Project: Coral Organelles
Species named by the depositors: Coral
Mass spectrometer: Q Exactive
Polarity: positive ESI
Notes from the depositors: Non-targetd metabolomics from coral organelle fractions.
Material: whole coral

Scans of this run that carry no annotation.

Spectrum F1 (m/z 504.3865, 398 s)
<pre>
504.3875	100.0
313.2722	10.5
341.2643	7.3
104.1082	3.4
140.0679	2.2
245.1086	1.8
283.2713	1.7
239.2310	1.6
109.1025	1.5
141.1618	1.5
161.0902	1.5
413.2734	1.5
439.1956	1.5
205.1512	1.5
273.1211	1.5
191.1405	1.4
160.9837	1.4
421.2946	1.4
177.1294	1.4
359.2402	1.3
291.1661	1.3
149.0769	1.2
413.2243	1.2
164.9269	1.2
219.1686	1.2
311.2519	1.2
314.9459	1.2
409.1169	1.2
439.2349	1.2
</pre>

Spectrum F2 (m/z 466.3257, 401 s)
<pre>
294.3128	100.0
295.3147	25.8
312.3229	20.0
155.0104	7.4
296.3208	4.5
313.3253	3.7
392.2857	3.7
448.3196	3.0
98.9850	2.5
295.2691	2.1
393.2928	2.1
142.0272	1.8
449.3249	1.7
268.2992	1.5
109.1028	1.4
312.2802	1.1
136.0126	1.1
180.0449	1.1
314.0819	1.1
292.2682	1.0
463.2272	1.0
</pre>

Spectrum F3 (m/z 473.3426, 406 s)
<pre>
473.3449	100.0
471.2353	26.7
142.9370	9.0
153.9671	2.9
391.2804	2.2
307.1110	2.0
258.9795	1.8
192.9180	1.8
307.0698	1.7
403.1988	1.7
139.1138	1.7
413.2233	1.7
419.2427	1.7
391.1754	1.7
221.0883	1.6
144.9381	1.6
268.1377	1.6
363.1731	1.6
429.3271	1.6
</pre>

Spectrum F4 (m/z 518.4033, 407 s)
<pre>
518.4023	100.0
104.1073	91.5
132.1010	34.8
105.1101	6.2
252.1443	2.0
475.2801	1.5
133.1026	1.1
</pre>

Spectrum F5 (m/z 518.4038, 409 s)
<pre>
518.4023	100.0
104.1067	96.2
132.1007	27.3
105.1107	14.1
515.2584	13.8
516.2625	10.1
252.1337	4.7
515.3096	4.6
435.3034	3.5
195.0078	3.1
385.2224	2.9
167.0729	2.8
244.1238	2.8
253.1422	2.7
151.1092	2.7
311.1973	2.7
195.0534	2.6
252.8886	2.6
239.0977	2.6
474.4146	2.5
132.0783	2.5
134.0200	2.5
197.2167	2.5
344.1057	2.5
247.0093	2.4
</pre>

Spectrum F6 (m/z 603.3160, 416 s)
<pre>
603.3193	100.0
121.1025	18.1
483.3558	17.2
124.9920	13.4
131.0879	11.6
315.1563	10.6
207.1223	10.4
313.1579	10.3
167.1121	9.6
233.1262	9.4
159.0722	8.9
149.1334	8.3
256.1291	8.1
98.0667	8.0
187.1059	7.9
186.0652	7.6
243.1744	7.3
119.0852	7.1
513.2994	7.0
290.1284	6.7
298.1336	6.7
330.1659	6.7
109.0923	6.4
146.1064	6.4
413.2312	6.4
187.1463	6.2
297.1307	6.1
194.0946	6.0
259.1397	6.0
260.0103	6.0
361.2475	5.9
524.3602	5.8
235.1201	5.7
295.1899	5.7
342.2017	5.7
133.0814	5.5
</pre>

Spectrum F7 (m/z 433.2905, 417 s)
<pre>
311.2936	100.0
312.2982	44.7
369.2393	44.6
313.3032	19.0
401.2624	17.2
433.2919	11.0
370.2335	8.5
184.0787	8.3
111.1120	7.9
229.1157	6.9
180.0805	6.3
430.3857	6.3
370.2643	6.1
105.0672	5.4
215.1421	5.3
235.0464	5.0
415.1618	5.0
235.0907	4.5
195.0951	4.5
315.1530	4.5
226.1324	4.4
</pre>

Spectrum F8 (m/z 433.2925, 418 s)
<pre>
415.2846	100.0
433.2940	54.5
311.2928	46.7
312.2993	35.6
416.2804	19.4
383.2619	12.2
401.2695	9.3
199.1492	7.4
362.2764	6.9
209.1154	6.5
416.1641	6.4
351.1124	6.1
174.1356	5.8
311.2231	5.8
97.0977	5.7
375.1636	5.7
308.2040	5.5
358.1477	5.5
211.9676	5.3
184.0661	5.2
</pre>

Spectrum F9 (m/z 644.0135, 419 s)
<pre>
341.1801	100.0
104.1089	54.7
342.1837	35.0
132.1042	19.0
178.1093	11.1
184.0746	6.5
359.1878	6.0
215.1445	4.6
235.1454	4.5
189.1231	4.3
341.1254	4.3
644.0186	3.9
183.1155	3.6
279.1571	3.6
228.1060	3.5
343.1892	3.5
105.1116	3.4
221.1282	3.4
247.1498	3.4
194.1087	3.2
438.2490	3.2
157.1119	3.1
189.0994	3.1
308.2096	3.1
401.2279	3.0
288.1290	3.0
326.0855	3.0
131.9857	2.9
175.1198	2.8
203.1410	2.8
221.0101	2.8
382.2159	2.8
227.1537	2.7
241.1535	2.7
642.1837	2.6
239.1214	2.5
</pre>

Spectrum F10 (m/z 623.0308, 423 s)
<pre>
540.0035	100.0
623.0323	89.9
477.9860	33.7
558.0148	32.2
393.9684	24.9
475.9891	20.9
455.9849	17.5
415.9724	16.2
413.9753	15.3
541.0075	12.3
331.9516	10.4
351.9606	8.2
457.9749	6.7
289.9409	5.7
478.9843	5.0
290.9230	4.1
329.9551	3.7
269.9346	3.7
291.9393	3.5
292.9229	3.4
</pre>

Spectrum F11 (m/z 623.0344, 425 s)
<pre>
540.0056	100.0
623.0323	90.0
477.9879	36.3
558.0161	28.6
475.9920	22.7
393.9697	21.2
455.9865	18.4
413.9764	14.4
331.9516	13.3
415.9702	12.1
541.0099	11.4
351.9568	6.6
289.9408	5.7
290.9254	5.6
353.9538	5.5
457.9780	5.1
333.9466	4.9
395.9684	4.8
352.9492	4.6
391.9740	4.3
478.9869	4.2
559.0219	4.0
291.9344	3.8
269.9301	3.8
204.9707	3.8
373.9648	3.7
</pre>

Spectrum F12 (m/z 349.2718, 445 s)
<pre>
179.1426	100.0
349.2733	19.7
180.1455	13.0
123.0787	6.4
293.2083	6.1
109.0620	4.7
121.1024	3.0
135.0798	2.9
193.1644	2.1
173.1277	1.9
294.2182	1.8
159.1153	1.6
249.1821	1.5
179.0839	1.5
107.0905	1.5
124.0833	1.4
147.1251	1.4
331.2603	1.3
233.1877	1.3
189.1405	1.2
150.1355	1.2
276.2054	1.1
304.2450	1.1
251.1695	1.1
295.2090	1.1
228.9944	1.1
258.2129	1.0
338.1595	1.0
136.0782	1.0
205.1475	1.0
</pre>

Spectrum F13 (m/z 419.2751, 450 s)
<pre>
419.2719	100.0
321.2008	33.6
303.1964	13.6
193.1200	10.0
322.2130	9.5
249.1407	8.2
195.1176	7.4
321.1485	6.3
267.1481	6.1
359.9315	5.8
123.0811	5.7
189.0091	5.3
201.1798	5.1
149.0225	5.0
302.2146	4.8
129.0677	4.7
135.0724	4.4
194.0057	4.4
336.2291	4.4
378.2922	4.4
</pre>

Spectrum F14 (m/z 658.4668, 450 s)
<pre>
658.4716	100.0
157.1013	9.7
277.1131	6.3
231.1333	6.3
184.0752	6.0
233.1511	5.0
656.3004	5.0
332.2481	4.3
245.1258	4.3
185.1084	4.0
237.1616	4.0
119.0871	3.9
105.0694	3.9
656.4123	3.9
160.1189	3.8
145.1011	3.7
217.0884	3.7
478.3059	3.7
121.1077	3.6
149.0966	3.6
155.0733	3.6
239.1399	3.6
598.4504	3.6
212.1192	3.6
260.1503	3.6
553.2373	3.6
295.0843	3.5
148.1232	3.4
184.8882	3.4
222.0756	3.4
419.2682	3.4
473.3002	3.4
227.0557	3.4
158.1229	3.3
213.1174	3.3
215.1911	3.3
</pre>

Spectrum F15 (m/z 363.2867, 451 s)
<pre>
179.1426	100.0
123.0801	91.6
307.2209	35.3
363.2882	32.8
135.0788	18.1
180.1425	16.8
137.0956	13.3
109.0666	10.9
331.2649	10.6
361.2423	10.4
107.0890	8.8
275.1948	8.7
119.0866	8.5
124.0818	8.1
163.1068	7.0
137.1285	6.9
177.1262	6.6
308.2268	6.2
123.1154	6.1
133.1022	5.9
111.0799	5.8
263.2074	5.7
261.2494	5.1
332.2570	5.1
149.1237	4.7
193.1615	4.5
195.1389	4.5
192.1494	4.5
121.0991	4.2
151.1111	4.1
121.0696	3.9
125.0860	3.9
122.9760	3.8
321.2368	3.8
153.0997	3.7
307.1924	3.7
</pre>

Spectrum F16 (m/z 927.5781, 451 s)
<pre>
519.3265	100.0
927.5762	56.1
520.3267	20.7
431.2318	9.3
520.2819	6.5
184.0755	3.7
521.3398	3.3
459.2907	2.9
910.5663	2.7
909.5578	2.6
371.2038	2.6
431.3133	2.4
867.5399	2.2
868.5709	2.1
459.2144	1.7
303.1859	1.6
242.8480	1.5
728.4708	1.4
521.2847	1.4
909.4803	1.4
432.2954	1.4
460.2904	1.3
432.2362	1.3
892.5640	1.2
399.2141	1.2
849.5526	1.2
797.1476	1.1
229.0997	1.1
467.2517	1.0
631.3008	1.0
</pre>

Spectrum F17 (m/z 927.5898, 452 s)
<pre>
519.3273	100.0
927.5853	63.1
520.3262	33.0
459.3047	8.3
521.3369	7.8
431.2470	6.8
909.5902	6.6
867.5637	5.9
432.2360	4.6
184.0745	4.2
520.2718	4.0
459.2402	3.7
910.5524	3.2
460.2304	2.8
431.3167	2.6
371.2161	2.4
868.5451	2.2
372.2221	1.9
213.1206	1.8
850.5550	1.8
427.2356	1.7
521.2652	1.7
596.0197	1.6
185.0762	1.6
520.1913	1.6
239.9194	1.5
910.6180	1.5
212.2233	1.5
532.2410	1.4
533.2197	1.4
566.8005	1.4
670.4318	1.4
773.4745	1.4
911.5537	1.4
176.1483	1.3
455.2992	1.3
</pre>

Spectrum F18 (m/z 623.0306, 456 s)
<pre>
540.0032	100.0
623.0300	89.4
477.9871	42.9
558.0161	34.2
393.9685	27.6
475.9901	23.3
455.9853	20.2
413.9748	15.3
415.9694	15.0
541.0096	12.6
331.9520	10.7
351.9578	10.3
289.9419	8.5
457.9810	8.0
353.9547	6.6
395.9657	6.5
333.9456	6.4
287.9480	5.5
290.9268	5.3
125.9894	5.3
391.9734	5.2
291.9339	5.2
478.9865	5.2
559.0184	4.9
274.9305	4.9
373.9647	4.7
269.9360	4.6
352.9380	4.6
329.9561	4.2
247.9292	4.0
309.9501	4.0
267.9398	4.0
311.9469	3.8
621.3911	3.7
204.9736	3.5
495.9990	3.5
</pre>

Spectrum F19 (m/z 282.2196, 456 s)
<pre>
282.2223	100.0
134.0980	49.4
211.1347	10.2
117.0729	6.6
169.0978	6.1
177.0308	6.0
264.1146	6.0
170.1085	5.8
135.1027	5.3
265.1507	5.3
151.1476	4.8
157.0937	4.8
185.8833	4.8
139.9675	4.7
251.9071	4.7
</pre>

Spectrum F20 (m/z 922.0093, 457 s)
<pre>
922.0072	100.0
184.0722	24.0
609.2142	8.4
677.9279	6.3
475.9314	6.0
610.2087	6.0
184.8709	5.8
628.3535	5.8
337.2001	5.7
739.4280	5.7
204.1012	5.6
347.1966	5.4
558.3790	5.4
622.2509	5.2
139.0736	5.1
177.0351	5.1
</pre>

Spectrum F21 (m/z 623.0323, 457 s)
<pre>
539.9995	100.0
623.0241	83.6
477.9832	36.8
558.0093	29.4
393.9674	27.8
475.9883	26.8
455.9825	20.5
413.9733	19.7
415.9694	16.0
331.9473	13.7
541.0051	10.9
289.9429	10.2
351.9550	8.8
457.9777	8.3
478.9878	6.7
290.9237	6.0
395.9643	5.9
287.9449	5.7
269.9337	5.5
373.9635	5.3
125.9902	5.0
291.9350	4.8
353.9482	4.7
333.9485	4.5
204.9721	4.5
285.9487	4.4
329.9520	4.2
267.9440	4.1
292.9199	3.8
391.9722	3.8
494.0035	3.5
245.9368	3.3
559.0180	3.3
248.9796	3.3
411.9772	3.3
352.9460	3.2
</pre>

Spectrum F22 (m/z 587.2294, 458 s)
<pre>
587.2279	100.0
511.2116	29.0
543.2365	24.9
527.2116	24.7
483.2182	24.2
528.2091	16.2
482.2086	8.9
484.2169	8.5
558.0281	8.2
456.2224	7.5
487.2013	6.8
500.2204	6.4
455.2245	6.2
544.2409	5.1
512.2073	4.6
515.2381	4.3
121.1037	4.2
496.2005	4.2
177.1285	4.2
481.2141	3.9
485.2379	3.8
184.0675	3.6
481.1521	3.6
499.2039	3.5
220.1286	3.5
469.2055	3.4
513.1925	3.1
545.2249	2.9
211.1014	2.7
109.0514	2.7
457.0152	2.6
284.2363	2.6
104.1116	2.6
527.1370	2.6
456.1639	2.5
111.1215	2.5
</pre>

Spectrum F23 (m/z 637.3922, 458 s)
<pre>
637.3932	100.0
581.3292	7.7
175.1431	5.6
164.9295	5.0
257.1874	4.8
303.0643	4.7
173.1346	4.4
251.1722	4.3
171.0831	3.9
110.0706	3.9
159.1186	3.9
141.0904	3.8
181.0993	3.7
464.3146	3.5
635.6419	3.5
223.1455	3.5
184.0805	3.2
522.1937	3.2
594.1973	3.2
446.9018	3.2
</pre>

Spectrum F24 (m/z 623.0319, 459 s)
<pre>
540.0048	100.0
623.0318	92.6
477.9870	45.5
558.0141	34.4
393.9687	28.5
475.9924	22.1
455.9871	21.5
413.9747	20.0
415.9693	15.2
331.9529	14.7
541.0063	12.7
351.9565	9.1
457.9815	7.6
287.9456	7.5
289.9418	6.7
333.9467	5.6
559.0213	5.3
373.9593	5.2
269.9368	5.0
395.9654	4.9
329.9557	4.5
349.9633	4.2
311.9450	4.2
411.9811	4.0
245.9342	4.0
290.9242	3.9
248.9765	3.9
478.9829	3.8
352.9447	3.8
602.0237	3.8
353.9546	3.8
354.9334	3.5
371.9673	3.5
</pre>

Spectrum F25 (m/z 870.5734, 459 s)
<pre>
870.5762	100.0
104.1073	56.0
184.0713	22.7
132.0998	19.5
184.0422	4.4
261.1782	3.8
542.3218	3.8
185.0871	3.6
543.2836	3.4
539.3700	3.2
544.3522	3.2
104.0798	3.1
344.8938	3.1
546.3062	3.0
351.1690	2.9
177.1232	2.9
111.0411	2.7
203.0717	2.6
868.5749	2.6
309.2810	2.6
556.2285	2.5
836.5659	2.4
391.2006	2.4
584.3378	2.4
252.8789	2.3
340.1434	2.3
236.0007	2.3
386.3332	2.3
410.1502	2.3
653.0708	2.3
786.7896	2.3
867.6059	2.3
</pre>

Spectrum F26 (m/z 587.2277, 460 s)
<pre>
587.2250	100.0
511.2119	21.2
543.2389	15.9
527.2029	12.5
558.0210	11.8
512.2088	9.6
544.2473	8.1
482.2117	7.9
500.2258	7.3
456.2261	7.3
485.2245	6.0
483.2186	5.9
161.1339	5.8
184.1163	5.8
487.2097	5.8
455.2255	5.7
513.1889	5.4
184.0733	5.4
514.2310	5.3
481.2051	5.2
111.0715	5.1
541.2250	5.1
511.1631	4.8
499.2092	4.7
585.3852	4.7
484.2314	4.5
501.2293	4.4
104.1039	4.3
496.1949	4.2
145.1032	4.1
529.2109	4.0
311.0520	3.8
135.0745	3.7
174.1317	3.7
259.1484	3.6
129.0728	3.6
</pre>

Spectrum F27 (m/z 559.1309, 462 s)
<pre>
559.1301	100.0
301.0598	12.8
223.0632	11.9
287.0066	9.9
226.0419	8.6
225.0434	8.4
286.0101	6.7
358.0584	5.7
357.0709	5.3
355.0717	5.0
300.0647	4.6
356.0656	4.2
227.0372	4.1
299.0671	3.3
224.0552	3.1
228.0267	2.9
360.0309	2.6
285.0078	2.5
264.0972	2.4
301.1994	2.4
133.0885	2.3
151.0481	2.3
173.0154	2.2
313.2806	2.2
128.9909	2.1
485.7287	2.0
362.0295	2.0
219.2154	1.9
288.0011	1.9
305.0690	1.9
201.0952	1.8
161.1320	1.8
209.0184	1.8
214.1224	1.8
302.2121	1.8
357.0156	1.8
</pre>

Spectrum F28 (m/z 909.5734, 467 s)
<pre>
909.5714	100.0
459.3068	30.7
473.2497	14.1
501.2458	14.0
849.5508	12.5
184.0717	11.6
460.3108	11.1
850.5593	5.3
441.2227	4.3
502.2500	4.1
474.2528	3.3
459.2484	3.2
431.3168	3.1
891.5668	2.9
851.5546	2.2
850.4943	2.0
461.3128	2.0
813.5254	1.8
502.3237	1.8
756.4402	1.6
850.4467	1.4
442.2340	1.4
483.2968	1.3
381.2990	1.3
905.5309	1.3
413.2130	1.2
476.2643	1.1
104.1107	1.1
353.2604	1.1
755.4283	1.1
852.5649	1.1
475.2610	1.0
259.0819	1.0
275.0057	1.0
165.1640	0.9
549.2792	0.9
</pre>

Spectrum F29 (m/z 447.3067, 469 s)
<pre>
447.3100	100.0
415.2817	28.4
416.2903	9.3
383.2578	6.4
417.3085	3.7
385.2782	2.8
361.2804	2.5
166.0966	1.7
401.2677	1.7
357.2038	1.6
165.1248	1.5
209.0365	1.5
133.1010	1.4
174.9838	1.3
329.1322	1.3
418.3033	1.3
415.2257	1.2
362.2748	1.2
132.0753	1.2
210.9676	1.2
181.1551	1.2
162.1060	1.1
177.1607	1.1
132.0509	1.1
265.1248	1.1
386.2978	1.0
184.1329	1.0
384.2647	1.0
</pre>

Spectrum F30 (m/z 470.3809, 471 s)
<pre>
361.2706	100.0
362.2762	25.9
177.1263	21.3
329.2444	9.9
229.1774	8.3
209.1551	7.9
393.3004	7.5
197.1541	6.6
165.0882	6.4
305.2071	5.8
178.1333	5.1
135.0794	5.0
147.1172	5.0
363.2602	4.9
191.1418	4.6
95.0833	4.2
123.0797	4.2
165.1259	4.2
337.2307	3.9
181.1518	3.7
105.0722	3.3
163.1062	3.3
179.1395	3.2
139.0736	3.1
109.0669	2.8
319.2624	2.8
137.0883	2.7
150.1343	2.7
175.1100	2.6
394.3084	2.6
135.1192	2.5
209.1136	2.3
96.0867	2.3
195.1377	2.3
175.1393	2.2
119.0817	2.2
</pre>

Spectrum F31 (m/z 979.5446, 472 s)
<pre>
979.5383	100.0
677.3127	12.3
705.3437	8.6
678.3163	3.8
706.3453	2.3
817.4863	2.0
331.2264	1.5
679.3184	1.3
405.1423	1.2
818.4916	1.1
359.2555	1.1
360.2567	1.0
707.3496	0.9
332.2255	0.8
347.0969	0.8
515.2529	0.6
</pre>

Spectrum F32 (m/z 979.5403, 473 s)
<pre>
979.5397	100.0
677.3141	10.3
705.3464	8.4
706.3532	3.6
678.3191	3.5
817.4926	1.9
360.2592	1.3
405.1342	1.3
347.0923	1.2
359.2545	0.9
818.4981	0.8
707.3469	0.8
679.3205	0.7
332.2284	0.7
331.2259	0.7
515.2612	0.6
543.2916	0.6
</pre>

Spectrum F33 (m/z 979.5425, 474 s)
<pre>
979.5430	100.0
677.3164	10.5
705.3469	7.5
678.3209	4.0
706.3534	3.2
817.4940	2.8
405.1360	1.6
679.3257	1.2
818.4886	1.2
707.3530	1.0
347.0954	1.0
331.2262	0.9
359.2536	0.9
365.1068	0.8
332.2299	0.7
360.2585	0.6
543.2957	0.6
515.2571	0.6
</pre>

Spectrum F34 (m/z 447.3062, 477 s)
<pre>
447.3075	100.0
415.2838	31.3
383.2623	8.6
349.2346	6.1
418.3032	5.2
98.9827	5.0
181.0377	4.5
149.0471	4.5
317.1966	3.9
400.2470	3.8
128.9561	3.7
260.0987	3.4
208.2190	3.4
</pre>

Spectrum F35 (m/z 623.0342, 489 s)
<pre>
540.0048	100.0
623.0286	97.1
477.9875	41.8
558.0154	28.5
393.9689	25.7
475.9921	25.7
455.9868	21.8
413.9757	15.9
331.9525	14.5
415.9720	12.7
541.0081	12.1
290.9300	9.2
351.9566	8.7
353.9564	7.7
457.9754	6.9
395.9638	6.5
349.9619	5.7
309.9519	5.3
125.9924	4.8
269.9368	4.6
411.9815	4.6
287.9446	4.4
289.9409	4.2
373.9619	4.0
414.9679	4.0
416.9636	3.9
352.9428	3.8
478.9902	3.7
333.9497	3.7
329.9583	3.6
291.9354	3.5
248.9818	3.3
496.0004	3.3
559.0305	3.3
</pre>

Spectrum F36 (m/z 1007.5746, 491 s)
<pre>
1007.5786	100.0
679.3309	10.0
731.3630	8.8
333.2417	4.9
705.3740	4.9
360.2629	3.9
706.3486	3.6
284.8117	2.9
405.1350	2.7
517.2609	2.3
347.0996	2.3
334.2567	2.3
680.3331	2.1
441.3871	2.1
733.3731	2.0
385.2895	2.0
705.2785	1.9
309.0960	1.9
309.2151	1.9
293.2141	1.9
438.1974	1.9
215.1258	1.8
543.3004	1.8
153.0665	1.8
218.1914	1.7
386.2791	1.7
846.5537	1.7
177.1261	1.7
381.3141	1.7
393.1234	1.6
732.3948	1.6
681.2835	1.5
846.5101	1.5
150.1345	1.5
258.2086	1.5
119.0368	1.5
</pre>

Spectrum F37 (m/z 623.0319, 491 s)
<pre>
540.0021	100.0
623.0243	88.7
477.9878	40.0
558.0153	35.4
475.9891	26.8
393.9669	24.7
455.9833	20.7
331.9530	15.3
415.9692	13.4
413.9738	12.8
351.9548	9.5
540.9976	9.4
373.9599	8.8
289.9429	8.5
290.9278	8.2
457.9762	7.7
287.9445	7.6
333.9502	7.2
478.9834	6.7
291.9343	6.3
269.9333	5.3
247.9307	5.2
416.9645	5.1
274.9325	4.9
329.9543	4.9
353.9491	4.8
559.0134	4.5
354.9407	4.3
395.9617	4.2
309.9523	4.1
311.9501	4.0
125.9925	3.9
602.0208	3.8
352.9507	3.8
248.9823	3.6
456.9870	3.5
</pre>

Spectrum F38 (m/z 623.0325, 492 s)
<pre>
540.0086	100.0
623.0374	97.8
477.9911	41.3
558.0191	37.4
393.9702	26.9
475.9950	21.1
455.9901	20.1
415.9742	16.1
413.9779	16.0
541.0134	13.6
331.9511	9.7
457.9851	8.7
351.9597	8.3
289.9447	7.6
478.9918	7.2
333.9478	6.5
353.9566	6.2
287.9485	5.8
395.9691	5.1
559.0213	4.8
269.9362	4.7
291.9387	4.2
245.9348	3.9
290.9255	3.8
292.9265	3.8
373.9641	3.8
309.9484	3.7
414.9665	3.7
391.9727	3.5
</pre>

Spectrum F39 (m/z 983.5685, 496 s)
<pre>
983.5731	100.0
681.3426	16.9
705.3466	9.7
981.5493	7.7
682.3502	6.4
706.3516	5.2
335.2550	4.9
979.5308	4.3
336.2623	2.8
980.5374	2.3
821.5220	2.0
679.3129	1.7
822.5235	1.7
680.3298	1.5
705.2700	1.5
519.2805	1.5
201.1597	1.5
683.3508	1.5
791.4825	1.5
347.0979	1.2
361.2632	1.1
360.2586	1.0
98.0331	1.0
359.2617	1.0
981.3942	1.0
115.0376	1.0
163.0538	1.0
285.2320	0.9
184.0710	0.9
677.3539	0.9
206.0419	0.9
233.2145	0.9
335.2159	0.8
132.0980	0.8
246.1782	0.8
677.2969	0.8
</pre>

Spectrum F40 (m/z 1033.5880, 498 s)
<pre>
1033.5864	100.0
731.3618	14.3
705.3471	7.2
732.3697	4.7
386.2736	3.8
385.2669	3.4
706.3485	3.4
733.3649	2.4
360.2653	1.9
359.2558	1.4
872.5383	1.3
365.0938	1.3
159.1202	1.2
791.4722	1.2
707.3455	1.0
871.5185	1.0
175.1516	0.9
227.1715	0.9
147.1142	0.8
793.4421	0.8
792.4860	0.7
148.1177	0.7
127.0423	0.7
361.2547	0.7
873.5333	0.6
190.1282	0.6
119.0859	0.6
103.0360	0.6
201.1173	0.6
109.0639	0.6
135.1099	0.6
329.2474	0.6
133.0747	0.6
183.1180	0.6
548.3043	0.6
243.2114	0.6
</pre>
